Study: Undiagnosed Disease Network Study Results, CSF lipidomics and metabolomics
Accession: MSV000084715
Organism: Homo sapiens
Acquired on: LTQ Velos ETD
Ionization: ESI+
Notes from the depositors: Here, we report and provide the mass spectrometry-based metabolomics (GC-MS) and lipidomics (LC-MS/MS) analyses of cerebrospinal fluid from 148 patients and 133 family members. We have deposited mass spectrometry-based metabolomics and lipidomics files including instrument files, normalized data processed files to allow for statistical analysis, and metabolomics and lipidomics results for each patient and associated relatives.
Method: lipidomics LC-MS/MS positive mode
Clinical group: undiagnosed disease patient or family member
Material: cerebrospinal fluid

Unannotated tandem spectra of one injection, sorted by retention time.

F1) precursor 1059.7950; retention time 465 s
511.3788: 150
512.3643: 172
513.3615: 84
529.3818: 810
530.3661: 999
531.3466: 437
543.3630: 59
544.3828: 73
545.3917: 35
632.4563: 187
633.4776: 319
634.4555: 157
1000.7393: 15
1041.7937: 10

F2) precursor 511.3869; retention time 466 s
124.9999: 15
163.0157: 29
181.0262: 14
184.0734: 7
452.3156: 129
453.3192: 16
511.3887: 999

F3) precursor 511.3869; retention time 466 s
451.3976: 52
452.2423: 999
453.2627: 18

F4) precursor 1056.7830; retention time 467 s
510.3792: 166
511.4050: 149
527.5323: 28
528.3933: 989
529.3797: 999
530.3926: 13
542.3908: 65
543.3648: 55
630.8167: 22
631.5140: 266
632.4806: 268
997.6938: 18

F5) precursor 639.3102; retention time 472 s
337.0244: 31
338.0275: 29
339.0292: 18
393.0870: 41
394.0904: 88
395.0917: 70
470.1233: 16
471.1223: 24
525.1819: 17
526.1848: 137
527.1868: 275
582.2465: 235
583.2491: 999
639.3124: 181

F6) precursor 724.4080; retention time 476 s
234.2103: 70
454.0161: 96
482.2899: 93
536.8611: 104
545.2882: 113
554.2848: 66
579.4487: 52
602.9644: 290
619.2803: 83
637.2270: 628
638.3661: 999
639.2877: 110
642.2907: 87
675.5698: 295

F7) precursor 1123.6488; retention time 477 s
346.3436: 119
426.1883: 19
469.2363: 178
486.3244: 70
487.2281: 999
1105.4297: 14

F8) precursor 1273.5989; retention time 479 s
126.8585: 43
133.9804: 34
337.7363: 33
393.0853: 92
413.0235: 37
467.0380: 39
525.1847: 243
581.2428: 999
637.3040: 265
885.5705: 36
904.6299: 34
1020.1855: 40
1108.6150: 39
1264.3051: 35

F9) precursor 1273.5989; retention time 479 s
469.0502: 28
525.0815: 151
581.1441: 412
637.1918: 999

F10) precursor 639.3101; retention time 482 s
337.0234: 26
338.0261: 32
339.0281: 16
393.0863: 38
394.0897: 70
395.0915: 64
470.1217: 16
471.1212: 22
525.1898: 10
526.1836: 130
527.1857: 271
582.2459: 202
583.2482: 999
639.3117: 168

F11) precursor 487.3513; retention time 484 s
155.0100: 29
216.0631: 13
272.2945: 12
273.2998: 26
316.3419: 62
346.3325: 110
347.3365: 999
413.0289: 11

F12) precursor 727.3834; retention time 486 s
181.0267: 27
283.1082: 36
313.1188: 35
369.1826: 361
525.1645: 46
541.8529: 20
557.2062: 201
558.2182: 33
613.2686: 805
614.2753: 94
620.7760: 23
669.3312: 999
670.3354: 179
727.3806: 62

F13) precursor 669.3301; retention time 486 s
181.0266: 202
189.0317: 35
245.0945: 85
283.1100: 127
313.1207: 306
314.1244: 42
369.1834: 999
370.1866: 175
501.1452: 37
557.2084: 487
558.2112: 124
613.2705: 850
614.2745: 255
669.3334: 399

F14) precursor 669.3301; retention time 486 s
313.2070: 10
369.2700: 159
370.2467: 15
557.2665: 158
558.2365: 23
612.7942: 94
613.5346: 999

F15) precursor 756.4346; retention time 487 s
96.0618: 68
238.0724: 68
242.1564: 66
345.8463: 65
369.1819: 280
397.1509: 72
541.8203: 69
557.2145: 119
581.2252: 68
613.2702: 608
613.3902: 73
669.3326: 999
684.5254: 62
720.0089: 62

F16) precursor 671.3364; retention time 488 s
181.0263: 172
283.1096: 70
284.1129: 65
313.1201: 156
314.1238: 174
315.1260: 85
369.1830: 421
370.1862: 645
371.1886: 415
558.2106: 286
559.2127: 434
614.2731: 443
615.2759: 999
671.3392: 629

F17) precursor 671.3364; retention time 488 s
369.2171: 44
370.2162: 60
371.2199: 16
557.2131: 17
558.2361: 66
559.2345: 28
613.5583: 183
614.3591: 999
615.2107: 422

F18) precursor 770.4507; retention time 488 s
669.3080: 999
670.4768: 52
671.3181: 23
710.3400: 10
761.4667: 14

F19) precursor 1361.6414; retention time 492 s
185.8714: 30
186.8856: 38
233.2919: 33
290.8743: 30
303.9880: 28
320.6530: 38
442.7320: 31
462.2368: 35
671.6670: 34
691.3152: 555
692.3167: 999
693.3207: 604
1129.2106: 41
1352.4413: 37

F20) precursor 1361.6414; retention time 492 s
691.3492: 631
692.3173: 999
693.2995: 603
694.0620: 17

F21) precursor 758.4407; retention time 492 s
503.0488: 14
669.3241: 216
670.3156: 548
671.3015: 999
672.0358: 20

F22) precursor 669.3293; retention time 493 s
181.0261: 164
189.0312: 28
227.0467: 24
245.0938: 73
283.1091: 105
313.1198: 267
339.1720: 28
353.1875: 28
369.1825: 950
383.1982: 35
501.1453: 33
557.2062: 491
613.2684: 999
669.3314: 503

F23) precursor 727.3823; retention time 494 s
136.9543: 58
333.8228: 64
354.0664: 53
369.1824: 284
375.2810: 60
469.0715: 66
550.2022: 68
557.2044: 217
600.0162: 78
613.2708: 616
616.3051: 66
669.3301: 999
727.3791: 92

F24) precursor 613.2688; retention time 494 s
181.0264: 285
189.0315: 78
227.0474: 67
245.0943: 108
283.1097: 202
313.1204: 835
314.1241: 108
327.1363: 64
369.1831: 999
370.1862: 170
501.1448: 107
557.2075: 897
558.2105: 218
613.2698: 647

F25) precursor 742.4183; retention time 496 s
184.0747: 32
341.2703: 25
369.1825: 358
435.4601: 26
517.9858: 26
557.2078: 165
583.7783: 25
613.2688: 799
644.4744: 25
669.3315: 999
670.7377: 25
670.7872: 25
716.1617: 29
742.4247: 38

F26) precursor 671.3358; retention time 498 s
181.0262: 175
283.1094: 74
284.1130: 65
313.1198: 153
314.1235: 175
315.1254: 97
369.1826: 407
370.1858: 627
371.1884: 412
558.2098: 322
559.2124: 413
614.2724: 443
615.2753: 999
671.3386: 611

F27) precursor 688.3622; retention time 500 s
387.2010: 13
603.1082: 15
604.6406: 31
652.3237: 18
670.5758: 107
671.2856: 999
672.2882: 14

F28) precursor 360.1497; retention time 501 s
109.0047: 122
227.0151: 101
232.2884: 119
240.2896: 457
257.2335: 117
275.1178: 82
300.1889: 93
300.9578: 121
311.1762: 192
315.7874: 91
321.1827: 92
324.1293: 76
342.2290: 212
343.2620: 999

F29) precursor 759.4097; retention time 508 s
189.0312: 32
241.0623: 96
245.0936: 155
301.1556: 34
315.1369: 17
345.1448: 13
371.1972: 39
401.2085: 999
645.2988: 12
683.2484: 11
701.3585: 140

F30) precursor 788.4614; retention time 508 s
189.0312: 41
215.1886: 15
241.0627: 110
245.0937: 171
301.1551: 15
315.1366: 17
345.1364: 23
371.1968: 21
397.4895: 13
401.2089: 999
454.6729: 13
645.9216: 13
701.3571: 87
721.6127: 14
